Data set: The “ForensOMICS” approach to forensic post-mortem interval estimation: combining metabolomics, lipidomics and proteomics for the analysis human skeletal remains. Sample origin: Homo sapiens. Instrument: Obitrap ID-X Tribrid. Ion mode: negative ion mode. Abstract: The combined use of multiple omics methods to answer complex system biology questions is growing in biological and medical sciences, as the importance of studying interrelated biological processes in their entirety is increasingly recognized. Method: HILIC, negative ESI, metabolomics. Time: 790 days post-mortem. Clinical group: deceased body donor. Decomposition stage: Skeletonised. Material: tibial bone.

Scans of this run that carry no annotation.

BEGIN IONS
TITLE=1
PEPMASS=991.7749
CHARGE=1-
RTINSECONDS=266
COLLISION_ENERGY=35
108.887 296
160.827 380
171.134 381
234.297 500
235.185 507
314.960 437
316.320 487
321.860 444
701.742 427
707.971 436
838.038 484
911.661 511
991.772 999
END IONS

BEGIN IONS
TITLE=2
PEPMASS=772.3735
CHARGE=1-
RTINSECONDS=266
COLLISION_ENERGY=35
95.118 231
100.933 753
114.957 249
125.115 403
132.960 238
158.975 999
160.953 367
165.162 418
202.196 332
324.756 353
387.768 375
462.285 707
594.382 503
615.537 451
726.478 615
END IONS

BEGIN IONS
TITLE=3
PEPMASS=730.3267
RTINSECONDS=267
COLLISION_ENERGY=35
100.934 627
115.921 396
141.167 248
158.975 505
166.084 230
180.852 250
183.802 228
378.794 253
462.287 673
552.338 999
594.386 710
684.437 748
690.618 235
END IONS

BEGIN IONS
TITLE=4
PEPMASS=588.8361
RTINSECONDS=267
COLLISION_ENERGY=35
173.404 999
248.959 239
283.953 57
316.885 95
316.946 370
384.773 65
384.873 301
384.933 155
394.434 64
406.864 130
452.860 257
452.921 287
474.851 223
520.847 214
520.907 63
542.785 71
542.838 219
543.987 65
588.833 133
END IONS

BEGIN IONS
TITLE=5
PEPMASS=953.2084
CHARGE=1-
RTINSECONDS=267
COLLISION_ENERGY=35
137.834 656
241.234 827
302.323 858
309.120 949
520.836 999
776.795 980
END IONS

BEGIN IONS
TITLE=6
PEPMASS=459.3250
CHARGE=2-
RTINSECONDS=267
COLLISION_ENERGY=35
95.161 17
97.544 19
103.484 24
106.861 22
113.006 22
115.920 25
115.941 21
132.299 26
134.446 31
141.716 27
149.882 30
155.370 28
158.975 38
163.818 30
173.406 341
181.772 30
182.860 34
183.788 34
186.928 169
186.937 52
254.916 263
322.903 151
344.896 57
390.837 45
393.230 37
413.234 70
434.004 41
459.325 999
552.401 42
END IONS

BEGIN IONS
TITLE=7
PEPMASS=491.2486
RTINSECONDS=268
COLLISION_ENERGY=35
100.933 999
115.920 444
158.975 786
289.333 79
331.266 120
445.352 159
END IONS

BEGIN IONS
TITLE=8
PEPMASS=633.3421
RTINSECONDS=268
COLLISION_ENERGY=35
112.076 945
133.170 999
172.206 980
183.847 954
243.048 905
488.777 927
END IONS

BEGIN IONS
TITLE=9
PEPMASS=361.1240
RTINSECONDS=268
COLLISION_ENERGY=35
61.819 60
61.988 999
81.589 67
147.282 81
147.292 90
147.299 111
147.309 241
147.319 203
147.328 150
147.337 136
147.398 72
173.405 558
181.417 64
210.335 79
258.240 64
END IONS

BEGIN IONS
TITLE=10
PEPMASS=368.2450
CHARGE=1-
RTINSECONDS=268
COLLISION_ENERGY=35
65.013 154
183.050 181
199.045 197
224.076 614
296.097 448
324.092 999
END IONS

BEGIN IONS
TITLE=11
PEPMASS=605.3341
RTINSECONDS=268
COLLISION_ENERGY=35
82.907 146
100.933 999
115.920 499
128.840 140
158.975 932
319.256 129
368.403 143
492.888 145
END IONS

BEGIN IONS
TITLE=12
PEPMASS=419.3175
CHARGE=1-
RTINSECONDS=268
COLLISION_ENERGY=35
89.024 999
113.882 233
146.192 234
148.956 453
149.158 279
169.046 241
332.692 264
357.283 348
375.273 407
END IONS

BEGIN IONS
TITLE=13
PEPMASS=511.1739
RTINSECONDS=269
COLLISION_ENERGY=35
102.956 999
112.985 357
238.931 409
333.072 886
465.170 588
499.295 256
END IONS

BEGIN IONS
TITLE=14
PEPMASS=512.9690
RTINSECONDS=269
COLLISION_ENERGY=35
90.096 164
94.084 201
157.904 164
211.049 156
386.058 848
483.300 174
483.956 333
512.969 999
END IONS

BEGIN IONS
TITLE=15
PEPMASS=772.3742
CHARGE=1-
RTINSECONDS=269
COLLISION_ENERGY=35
100.933 640
115.920 335
123.145 190
125.142 208
127.932 208
158.939 205
158.975 999
162.830 235
168.111 238
194.832 263
298.898 269
416.126 342
462.283 856
465.815 282
594.382 578
726.477 972
END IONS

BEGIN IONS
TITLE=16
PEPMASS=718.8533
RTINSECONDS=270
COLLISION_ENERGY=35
127.003 333
174.956 999
235.180 357
242.943 715
269.119 328
306.381 382
310.870 438
360.435 404
378.920 403
407.911 488
END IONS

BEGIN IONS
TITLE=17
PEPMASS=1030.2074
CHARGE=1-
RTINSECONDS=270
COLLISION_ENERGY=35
110.050 633
284.012 998
456.990 983
471.291 969
608.013 961
643.093 914
682.416 999
1026.454 994
END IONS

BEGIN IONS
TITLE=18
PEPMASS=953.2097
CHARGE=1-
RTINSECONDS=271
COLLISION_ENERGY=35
159.798 505
210.817 466
217.135 511
223.027 999
239.808 528
267.781 484
304.938 531
353.943 546
364.270 541
374.909 451
385.263 522
413.117 567
734.100 517
793.421 694
END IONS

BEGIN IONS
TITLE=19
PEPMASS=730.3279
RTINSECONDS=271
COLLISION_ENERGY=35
100.934 405
147.929 141
158.964 150
158.975 214
231.964 146
290.931 141
446.863 163
462.289 577
527.883 154
552.338 999
594.385 439
684.435 730
END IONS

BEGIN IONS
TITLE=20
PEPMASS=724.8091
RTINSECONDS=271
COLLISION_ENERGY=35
112.985 648
192.942 602
248.899 999
316.887 692
384.874 644
447.496 471
510.970 527
588.821 653
END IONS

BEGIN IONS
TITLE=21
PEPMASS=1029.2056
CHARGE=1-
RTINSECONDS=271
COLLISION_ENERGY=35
165.041 665
169.121 571
193.211 621
225.006 999
256.894 635
357.012 829
800.151 778
820.225 866
END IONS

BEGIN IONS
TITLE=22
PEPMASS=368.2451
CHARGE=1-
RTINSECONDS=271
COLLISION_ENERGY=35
156.998 179
181.034 122
198.064 106
199.044 151
224.076 659
268.066 207
296.097 591
324.092 999
END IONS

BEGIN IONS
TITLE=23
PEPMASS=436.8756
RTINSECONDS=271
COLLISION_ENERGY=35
91.063 379
164.926 999
195.985 395
232.913 443
296.257 373
306.207 423
END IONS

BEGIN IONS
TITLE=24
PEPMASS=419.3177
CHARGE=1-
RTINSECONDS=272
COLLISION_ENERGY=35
82.073 277
89.024 999
90.860 251
102.945 247
142.833 321
148.956 413
190.161 264
214.969 271
239.118 272
357.282 542
415.201 303
END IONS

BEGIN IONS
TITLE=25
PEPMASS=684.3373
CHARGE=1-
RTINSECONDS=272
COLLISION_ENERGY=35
112.985 999
158.975 354
506.320 999
630.759 500
638.414 548
END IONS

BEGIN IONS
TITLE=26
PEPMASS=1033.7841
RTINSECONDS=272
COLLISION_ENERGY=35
101.133 273
109.080 331
109.879 292
109.884 293
123.978 417
150.091 505
193.941 573
215.249 450
395.328 686
667.115 604
729.983 611
929.770 999
END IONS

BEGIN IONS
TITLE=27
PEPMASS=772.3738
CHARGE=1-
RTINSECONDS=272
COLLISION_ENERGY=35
99.121 184
100.933 613
158.975 774
354.179 339
368.674 398
392.023 369
462.284 845
594.381 999
618.409 351
726.478 999
END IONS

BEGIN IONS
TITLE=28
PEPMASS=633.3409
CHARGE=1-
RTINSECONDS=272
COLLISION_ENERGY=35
94.268 112
123.679 89
173.403 999
173.413 195
211.640 95
219.040 97
312.028 96
END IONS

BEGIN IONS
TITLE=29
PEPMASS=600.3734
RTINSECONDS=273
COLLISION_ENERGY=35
108.879 781
136.168 793
170.868 966
422.946 886
554.368 999
END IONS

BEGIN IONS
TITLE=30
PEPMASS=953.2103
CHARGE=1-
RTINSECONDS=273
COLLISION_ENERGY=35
97.002 358
104.900 330
115.000 365
115.005 389
126.829 428
141.836 488
166.840 628
167.034 628
210.865 544
217.202 655
223.027 999
380.318 672
456.783 734
463.979 629
614.123 703
841.579 755
END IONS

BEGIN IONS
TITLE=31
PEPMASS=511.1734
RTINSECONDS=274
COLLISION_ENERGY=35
73.015 169
102.957 314
112.985 208
125.992 217
238.870 310
238.930 477
315.062 579
333.071 979
422.834 204
465.168 999
END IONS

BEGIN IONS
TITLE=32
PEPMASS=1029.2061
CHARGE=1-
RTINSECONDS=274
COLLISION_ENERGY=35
115.976 260
125.033 324
147.975 396
179.221 370
187.916 366
195.788 511
223.027 465
293.131 432
299.258 999
436.134 421
538.268 465
556.022 544
831.795 425
929.446 429
END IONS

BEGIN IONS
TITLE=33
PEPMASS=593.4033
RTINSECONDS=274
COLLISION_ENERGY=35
78.895 802
85.995 978
93.968 950
159.109 795
167.910 770
217.020 923
282.044 783
292.935 851
471.068 999
END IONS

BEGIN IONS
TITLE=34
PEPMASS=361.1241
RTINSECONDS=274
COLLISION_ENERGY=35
61.988 999
86.052 100
86.945 100
108.844 106
173.213 98
END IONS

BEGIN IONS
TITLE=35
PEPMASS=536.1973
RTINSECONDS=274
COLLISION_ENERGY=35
225.999 652
298.273 356
358.095 999
418.056 325
490.192 621
END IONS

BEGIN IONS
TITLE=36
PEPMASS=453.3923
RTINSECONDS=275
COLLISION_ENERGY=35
66.956 57
75.877 51
78.097 59
106.944 58
112.985 999
167.032 55
180.912 124
180.921 82
180.972 175
227.201 109
248.093 57
248.899 195
248.959 305
279.118 79
288.094 58
316.886 131
373.805 58
END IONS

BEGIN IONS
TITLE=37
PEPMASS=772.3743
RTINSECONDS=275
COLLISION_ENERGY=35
92.045 149
100.933 473
108.034 172
115.920 500
125.069 247
128.987 231
158.974 833
288.934 273
462.285 704
469.655 263
517.237 269
594.384 999
645.122 267
726.478 709
END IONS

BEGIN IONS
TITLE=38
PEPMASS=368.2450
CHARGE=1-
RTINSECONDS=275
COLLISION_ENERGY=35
74.960 124
108.952 119
156.997 232
161.113 135
177.149 136
181.033 127
199.045 341
224.076 703
264.034 112
268.066 298
296.097 563
324.091 999
327.959 129
END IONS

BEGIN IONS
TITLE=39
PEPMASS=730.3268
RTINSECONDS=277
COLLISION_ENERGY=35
100.934 380
110.868 179
115.921 222
141.907 176
158.896 219
158.976 660
162.977 180
298.185 173
324.844 184
397.881 192
426.105 184
446.154 181
462.289 734
552.339 822
594.385 663
636.301 206
670.019 230
684.435 999
END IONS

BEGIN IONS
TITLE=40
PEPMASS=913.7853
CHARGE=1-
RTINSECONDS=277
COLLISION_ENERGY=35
94.889 177
102.040 152
139.016 237
140.183 221
164.018 266
299.257 999
434.173 320
550.280 285
581.512 973
718.412 300
END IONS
